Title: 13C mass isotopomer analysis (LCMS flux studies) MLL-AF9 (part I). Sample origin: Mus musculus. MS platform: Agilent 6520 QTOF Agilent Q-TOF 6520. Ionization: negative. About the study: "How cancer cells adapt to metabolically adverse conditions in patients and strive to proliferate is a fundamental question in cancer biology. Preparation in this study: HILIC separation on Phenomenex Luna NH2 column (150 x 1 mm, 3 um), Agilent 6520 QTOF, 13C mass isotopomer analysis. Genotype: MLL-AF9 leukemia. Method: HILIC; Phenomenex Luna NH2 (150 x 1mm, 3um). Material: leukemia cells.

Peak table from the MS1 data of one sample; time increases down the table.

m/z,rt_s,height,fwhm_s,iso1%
181.965,454,5.4e3,48,-
841.573,454,4.7e3,30,-
183.961,454,2.3e3,45,-
704.454,454,2.0e3,16,-
869.575,454,1.8e3,34,-
677.544,455,2.6e3,165,-
892.592,455,1.4e3,32,-
678.455,456,4.3e3,59,-
258.922,456,1.8e3,10,-
868.597,456,1.2e3,44,-
699.496,457,1.8e3,55,-
845.578,459,1.9e3,16,-
703.530,459,1.7e3,60,-
827.587,459,1.5e3,66,-
788.529,460,2.0e3,51,-
722.504,460,1.2e3,16,-
912.568,461,2.0e3,82,47
581.075,461,1.4e3,42,-
599.499,462,3.6e3,59,37
235.038,462,1.2e3,30,-
243.081,462,1.2e3,25,-
807.513,463,3.4e3,38,-
327.031,464,2.9e3,93,-
767.540,464,2.3e3,114,-
832.520,464,2.1e3,36,-
756.515,464,1.9e3,9,-
345.092,465,2.2e3,26,-
806.510,466,5.7e3,28,-
720.492,466,2.0e3,95,-
852.606,466,1.3e3,33,-
873.539,467,1.2e3,28,-
685.605,468,3.4e3,99,-
873.448,468,1.5e3,53,-
727.525,469,2.0e3,52,-
763.523,469,1.5e3,96,-
796.551,469,1.4e3,37,48
132.012,470,2.0e3,35,-
620.445,470,1.2e3,37,-
911.565,471,3.8e3,84,-
803.577,472,4.6e3,135,-
